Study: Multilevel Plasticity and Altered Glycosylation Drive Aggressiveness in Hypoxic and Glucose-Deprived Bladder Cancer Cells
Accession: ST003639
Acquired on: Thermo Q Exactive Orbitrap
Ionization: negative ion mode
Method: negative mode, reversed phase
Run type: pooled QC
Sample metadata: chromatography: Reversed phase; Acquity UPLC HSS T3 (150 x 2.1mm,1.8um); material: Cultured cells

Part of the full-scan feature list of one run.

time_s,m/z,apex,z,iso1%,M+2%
1,150.9918,1.8e5,-,-,-
2,150.9715,1.9e5,-,-,-
2,194.9897,1.7e5,-,-,-
2,207.9131,1.2e5,-,-,-
2,241.8939,1.1e5,-,-,-
2,176.9618,8.0e4,-,-,-
2,164.9472,6.0e4,-,-,-
4,151.9857,2.4e5,-,-,-
4,161.8842,6.1e4,-,-,-
5,367.8362,1.8e5,-,-,-
5,207.9474,1.3e5,-,-,-
8,299.8832,2.0e5,-,-,-
9,225.9093,8.8e4,-,-,-
9,308.8993,7.7e4,-,-,-
9,456.7553,6.9e4,-,-,-
9,469.7989,6.1e4,-,-,-
9,326.8534,5.9e4,-,-,-
10,237.9081,1.6e5,-,-,-
10,341.8667,1.4e5,-,-,-
10,205.9159,1.1e5,-,-,-
10,464.8233,5.5e4,-,-,-
12,178.9531,8.9e4,-,-,-
12,272.8837,7.8e4,-,-,-
13,583.7463,8.4e4,-,-,-
13,175.9513,6.3e4,-,-,-
13,161.9327,5.8e4,-,-,-
14,162.9825,7.6e4,-,-,-
14,243.9091,7.5e4,-,-,-
14,82.9530,7.4e4,-,-,-
14,244.8851,6.4e4,-,-,-
14,136.9317,6.3e4,-,-,-
14,252.9040,6.0e4,-,-,-
14,166.8914,5.9e4,-,-,-
16,358.9738,8.3e4,-,-,-
16,269.9072,5.4e4,-,-,-
16,148.9838,5.3e4,-,-,-
17,180.9124,2.8e5,-,-,-
17,184.9341,2.7e5,-,-,-
17,342.8451,2.7e5,-,-,-
17,239.9158,2.4e5,-,-,-
17,242.8880,1.9e5,-,-,-
17,323.8590,9.3e4,-,-,-
17,316.8719,6.5e4,-,-,-
18,196.9264,2.2e5,-,-,-
18,313.8135,1.8e5,-,-,-
18,276.8588,9.3e4,-,-,-
18,271.8882,7.0e4,-,-,-
18,184.8765,6.7e4,-,-,-
18,256.8390,6.6e4,-,-,-
18,120.8980,6.4e4,-,-,-
18,146.9442,6.0e4,-,-,-
18,322.8916,5.9e4,-,-,-
18,226.9134,5.6e4,-,-,-
18,136.8715,5.3e4,-,-,-
18,322.8641,5.0e4,-,-,-
19,305.8617,3.0e5,-,-,-
19,130.9915,2.8e5,-,-,-
19,276.9079,7.6e4,-,-,-
19,208.9611,6.7e4,-,-,-
19,191.9235,6.7e4,-,-,-
19,387.8422,5.6e4,-,-,-
21,235.9450,1.3e5,-,-,-
21,372.9896,6.9e4,-,-,-
21,257.9200,6.8e4,-,-,-
21,318.7994,5.4e4,-,-,-
22,242.9086,6.9e4,-,-,-
23,98.9549,1.7e5,-,-,-
23,207.9227,8.0e4,-,-,-
23,185.8781,7.1e4,-,-,-
23,168.9312,6.6e4,-,-,-
23,150.9773,6.3e4,-,-,-
23,341.8190,5.7e4,-,-,-
23,174.9498,5.5e4,-,-,-
25,241.9114,2.3e5,-,-,-
25,179.0024,9.4e4,-,-,-
25,115.0756,6.8e4,-,-,-
25,454.8197,6.8e4,-,-,-
25,128.9588,6.0e4,-,-,-
25,268.8747,5.5e4,-,-,-
25,190.9193,4.6e4,-,-,-
27,343.8220,1.5e5,-,-,-
27,330.8163,7.9e4,-,-,-
27,244.8850,5.8e4,-,-,-
29,341.8489,1.3e5,-,-,-
29,237.8884,5.8e4,-,-,-
29,115.9198,5.7e4,-,-,-
29,467.8362,5.2e4,-,-,-
30,209.9355,1.6e5,-,-,-
30,199.8048,7.5e4,-,-,-
30,150.9884,7.3e4,-,-,-
30,172.1420,6.2e4,-,-,-
30,183.1025,5.8e4,-,-,-
30,526.7489,5.6e4,-,-,-
31,162.9824,6.3e4,-,-,-
31,393.8424,5.9e4,-,-,-
33,156.9388,2.5e5,-,-,-
33,152.8944,1.5e5,-,-,-
33,367.7870,1.1e5,-,-,-
33,190.9355,8.0e4,-,-,-
33,207.9410,5.7e4,-,-,-
33,456.7552,5.6e4,-,-,-
34,170.9414,7.8e4,-,-,-
34,137.9094,5.8e4,-,-,-
35,311.8341,2.0e5,-,-,-
35,408.8118,8.4e4,-,-,-
35,202.0090,6.5e4,-,-,-
35,372.9893,5.9e4,-,-,-
35,146.0242,5.7e4,-,-,-
37,223.9122,3.1e5,-,-,-
37,145.9302,1.5e5,-,-,-
37,226.9705,6.7e4,-,-,-
37,454.8055,6.3e4,-,-,-
38,308.8745,1.7e5,-,-,-
38,164.9343,1.6e5,-,-,-
38,272.9600,1.1e5,-,-,-
38,225.9093,9.2e4,-,-,-
38,277.9157,7.4e4,-,-,-
38,353.8962,5.5e4,-,-,-
38,322.8912,5.1e4,-,-,-
39,172.8299,2.8e5,-,-,-
39,263.8895,2.4e5,-,-,-
39,136.8715,2.0e5,-,-,-
39,201.8480,1.4e5,-,-,-
39,191.0348,1.0e5,-,-,-
39,159.9816,6.7e4,-,-,-
39,436.8179,6.6e4,-,-,-
39,175.9513,6.6e4,-,-,-
39,336.8933,6.2e4,-,-,-
39,208.9612,6.0e4,-,-,-
39,242.9085,6.0e4,-,-,-
39,122.0239,5.6e4,-,-,-
41,161.8842,2.4e5,-,-,-
41,138.8595,1.2e5,-,-,-
41,304.9080,8.6e4,-,-,-
41,150.9773,6.1e4,-,-,-
41,337.8921,5.7e4,-,-,-
42,354.8684,9.3e4,-,-,-
42,178.9886,8.7e4,-,-,-
43,226.9658,1.8e5,-,-,-
43,164.9472,1.5e5,-,-,-
43,307.8908,1.3e5,-,-,-
43,264.9147,1.1e5,-,-,-
43,308.8994,8.2e4,-,-,-
43,294.8805,7.3e4,-,-,-
43,534.8060,6.5e4,-,-,-
43,489.8282,6.5e4,-,-,-
43,453.7874,5.8e4,-,-,-
45,388.8752,2.2e5,-,-,-
45,178.9858,1.8e5,-,-,-
45,128.9588,9.5e4,-,-,-
45,150.9885,7.2e4,-,-,-
47,179.9218,9.1e4,-,-,-
47,435.8212,6.1e4,-,-,-
49,549.1692,2.2e5,-,-,-
49,146.0453,1.9e5,-,-,-
49,271.8881,6.9e4,-,-,-
49,222.9853,6.4e4,-,-,-
49,166.8914,5.7e4,-,-,-
49,208.0981,5.5e4,-,-,-
50,192.8942,5.5e4,-,-,-
51,211.8310,3.3e5,-,-,-
51,231.8717,3.2e5,-,-,-
51,170.9457,2.6e5,-,-,-
51,140.9534,2.5e5,-,-,-
51,259.8169,2.5e5,-,-,-
51,226.8242,2.5e5,-,-,-
51,156.8950,2.4e5,-,-,-
51,308.7705,2.2e5,-,-,-
51,306.7735,2.2e5,-,-,-
51,220.8535,2.0e5,-,-,-
51,299.8252,1.9e5,-,-,-
51,288.8073,1.6e5,-,-,-
51,190.8584,1.5e5,-,-,-
51,285.8779,1.2e5,-,-,-
51,184.8764,1.2e5,-,-,-
51,188.8532,1.2e5,-,-,-
51,178.9044,1.1e5,-,-,-
51,196.9439,1.1e5,-,-,-
51,145.8616,1.1e5,-,-,-
51,130.8743,1.1e5,-,-,-
51,168.8753,1.1e5,-,-,-
51,290.8042,1.1e5,-,-,-
51,283.8525,1.0e5,-,-,-
51,181.8991,1.0e5,-,-,-
51,120.8980,1.0e5,-,-,-
51,268.8747,9.6e4,-,-,-
51,315.8052,9.4e4,-,-,-
51,246.9270,9.2e4,-,-,-
51,376.8139,8.5e4,-,-,-
51,270.9132,8.1e4,-,-,-
51,289.8546,7.5e4,-,-,-
51,269.8333,6.2e4,-,-,-
51,256.8389,5.7e4,-,-,-
52,143.8831,3.4e5,-,-,-
52,204.8638,3.3e5,-,-,-
52,240.8795,3.2e5,-,-,-
52,287.7994,3.2e5,-,-,-
52,234.8562,3.0e5,-,-,-
52,191.8675,3.0e5,-,-,-
52,206.8608,2.6e5,-,-,-
52,188.8614,2.3e5,-,-,-
52,172.8298,2.2e5,-,-,-
52,289.7964,2.2e5,-,-,-
52,169.9071,2.1e5,-,-,-
52,145.8802,2.1e5,-,-,-
52,227.8948,2.0e5,-,-,-
52,316.8022,1.9e5,-,-,-
52,174.8648,1.9e5,-,-,-
52,185.8781,1.8e5,-,-,-
52,213.8750,1.6e5,-,-,-
52,153.9119,1.6e5,-,-,-
52,277.8776,1.4e5,-,-,-
52,186.8641,1.3e5,-,-,-
52,456.7892,1.2e5,-,-,-
52,268.8253,1.1e5,-,-,-
52,296.8312,1.1e5,-,-,-
52,325.8633,1.1e5,-,-,-
52,427.7862,1.1e5,-,-,-
52,142.8752,1.0e5,-,-,-
52,318.7994,9.3e4,-,-,-
52,246.8648,9.2e4,-,-,-
52,137.9094,8.9e4,-,-,-
52,295.8328,8.9e4,-,-,-
52,247.8855,7.6e4,-,-,-
52,290.8625,7.2e4,-,-,-
52,296.8406,7.0e4,-,-,-
52,299.8360,7.0e4,-,-,-
52,233.8799,6.0e4,-,-,-
54,216.8893,2.5e5,-,-,-
54,174.8288,8.9e4,-,-,-
55,242.9084,8.9e4,-,-,-
55,171.9042,7.7e4,-,-,-
55,244.8852,6.1e4,-,-,-
55,212.9584,5.6e4,-,-,-
56,170.9413,6.9e4,-,-,-
56,286.8980,6.7e4,-,-,-
56,271.8881,5.7e4,-,-,-
58,231.8830,1.1e5,-,-,-
58,225.9093,7.0e4,-,-,-
59,118.9654,5.3e4,-,-,-
60,222.9261,7.0e4,-,-,-
60,207.9227,6.2e4,-,-,-
60,202.9611,5.9e4,-,-,-
62,87.9243,3.3e5,-,-,-
62,150.9886,7.2e4,-,-,-
62,296.9485,7.0e4,-,-,-
62,272.9599,5.1e4,-,-,-
63,222.8745,6.0e4,-,-,-
63,161.8842,5.8e4,-,-,-
63,229.9643,5.7e4,-,-,-
63,191.0348,5.7e4,-,-,-
64,405.8653,1.1e5,-,-,-
64,368.8445,7.4e4,-,-,-
64,296.8522,6.9e4,-,-,-
64,165.0405,6.9e4,-,-,-
64,180.8616,6.2e4,-,-,-
64,352.8708,5.9e4,-,-,-
64,150.9773,5.9e4,-,-,-
66,135.9457,2.4e5,-,-,-
66,218.9705,2.2e5,-,-,-
66,247.9243,1.9e5,-,-,-
66,248.9005,1.7e5,-,-,-
66,134.8745,8.5e4,-,-,-
66,104.9529,6.0e4,-,-,-
66,146.9442,5.8e4,-,-,-
67,388.8752,3.1e5,-,-,-
67,122.9871,2.7e5,-,-,-
67,264.8735,2.2e5,-,-,-
67,235.9608,2.0e5,-,-,-
67,102.9558,1.7e5,-,-,-
67,257.9199,1.5e5,-,-,-
67,456.8632,8.4e4,-,-,-
67,113.9880,8.1e4,-,-,-
67,489.8285,7.9e4,-,-,-
67,378.8459,6.9e4,-,-,-
67,265.8900,6.5e4,-,-,-
67,309.8697,6.2e4,-,-,-
67,420.8424,6.1e4,-,-,-
67,151.9408,5.9e4,-,-,-
68,326.9044,2.4e5,-,-,-
68,359.8721,2.3e5,-,-,-
68,226.9658,1.9e5,-,-,-
68,154.9737,1.6e5,-,-,-
68,392.8476,1.4e5,-,-,-
68,157.0113,1.1e5,-,-,-
68,343.8947,1.1e5,-,-,-
68,443.8320,1.0e5,-,-,-
68,186.9295,9.6e4,-,-,-
68,438.8575,7.4e4,-,-,-
68,164.9565,6.2e4,-,-,-
70,310.9318,1.5e5,-,-,-
70,379.8217,1.3e5,-,-,-
70,521.7756,1.3e5,-,-,-
70,347.8496,8.3e4,-,-,-
70,246.8486,7.4e4,-,-,-
70,190.9752,6.7e4,-,-,-
70,297.9017,6.4e4,-,-,-
70,492.7725,6.2e4,-,-,-
70,338.9188,4.6e4,-,-,-
71,375.8448,3.0e5,-,-,-
71,178.9692,1.8e5,-,-,-
71,164.9472,1.8e5,-,-,-
71,307.8910,1.4e5,-,-,-
71,424.8193,1.2e5,-,-,-
71,248.8878,1.2e5,-,-,-
71,275.9184,1.1e5,-,-,-
71,335.8994,8.3e4,-,-,-
71,181.9373,8.1e4,-,-,-
71,392.8347,7.2e4,-,-,-
71,320.9342,6.2e4,-,-,-
71,296.8406,5.4e4,-,-,-
72,128.0345,1.7e5,-,-,-
72,264.9147,1.1e5,-,-,-
72,534.8060,8.9e4,-,-,-
72,207.9654,6.4e4,-,-,-
72,208.9611,5.8e4,-,-,-
73,119.9462,1.0e5,-,-,-
73,288.8070,7.2e4,-,-,-
73,217.0985,5.7e4,-,-,-
75,323.8498,7.7e4,-,-,-
75,150.9885,6.7e4,-,-,-
76,408.8244,5.3e4,-,-,-
77,311.8707,6.2e4,-,-,-
77,454.8053,5.4e4,-,-,-
77,146.9442,5.4e4,-,-,-
79,195.8881,1.6e5,-,-,-
80,445.8131,5.1e4,-,-,-
81,295.8441,7.2e4,-,-,-
81,286.8981,7.0e4,-,-,-
81,134.9138,6.2e4,-,-,-
81,435.8212,5.4e4,-,-,-
83,222.8301,9.1e4,-,-,-
83,452.7905,6.7e4,-,-,-
83,322.8521,5.4e4,-,-,-
83,295.8944,4.9e4,-,-,-
84,199.8049,7.5e4,-,-,-
84,312.8964,5.8e4,-,-,-
85,178.9700,1.5e5,-,-,-
85,179.0031,8.8e4,-,-,-
85,276.8587,7.6e4,-,-,-
85,336.8937,5.8e4,-,-,-
87,408.8117,6.7e4,-,-,-
87,118.9654,6.0e4,-,-,-
87,338.8328,5.6e4,-,-,-
88,117.0184,1.2e5,-,-,-
88,257.8826,8.4e4,-,-,-
88,207.9227,6.6e4,-,-,-
88,583.7464,6.2e4,-,-,-
88,333.8958,5.7e4,-,-,-
91,178.9707,1.2e5,-,-,-
91,246.8648,6.9e4,-,-,-
92,176.9983,1.3e5,-,-,-
92,321.8995,1.0e5,-,-,-
92,453.7875,7.7e4,-,-,-
92,174.9494,7.4e4,-,-,-
92,247.8726,5.2e4,-,-,-
93,233.9473,9.6e4,-,-,-
93,302.8994,6.9e4,-,-,-
93,243.9090,6.8e4,-,-,-
93,137.9095,5.8e4,-,-,-
95,150.9886,6.5e4,-,-,-
95,316.8716,6.1e4,-,-,-
95,191.9235,5.2e4,-,-,-
96,178.9932,1.6e5,-,-,-
96,190.9134,9.6e4,-,-,-
96,146.9279,8.9e4,-,-,-
96,207.9145,8.3e4,-,-,-
96,222.9852,7.4e4,-,-,-
97,178.9638,2.9e5,-,-,-
97,246.9658,2.3e5,-,-,-
97,178.9892,2.2e5,-,-,-
97,174.9427,1.5e5,-,-,-
97,150.9718,1.2e5,-,-,-
97,174.9667,1.0e5,-,-,-
97,214.8622,8.6e4,-,-,-
97,150.9923,8.6e4,-,-,-
97,305.9105,7.7e4,-,-,-
97,336.8935,6.6e4,-,-,-
97,464.8233,5.7e4,-,-,-
99,178.9858,1.5e5,-,-,-
99,427.7859,7.2e4,-,-,-
99,272.9599,6.1e4,-,-,-
100,326.8533,6.3e4,-,-,-
101,225.0020,3.3e5,-,-,-
101,219.1756,5.8e4,-,-,-
103,113.9880,6.1e4,-,-,-
104,131.0342,1.1e5,-,-,-
104,302.9801,5.6e4,-,-,-
105,292.8975,1.9e5,-,-,-
105,129.0186,1.0e5,-,-,-
105,191.0348,5.9e4,-,-,-
105,449.8485,5.3e4,-,-,-
105,177.9662,5.1e4,-,-,-
107,505.8023,5.6e4,-,-,-
107,295.8941,4.9e4,-,-,-
108,181.8989,7.6e4,-,-,-
108,80.9738,6.8e4,-,-,-
108,244.9987,6.1e4,-,-,-
108,217.8778,5.3e4,-,-,-
108,438.8578,5.1e4,-,-,-
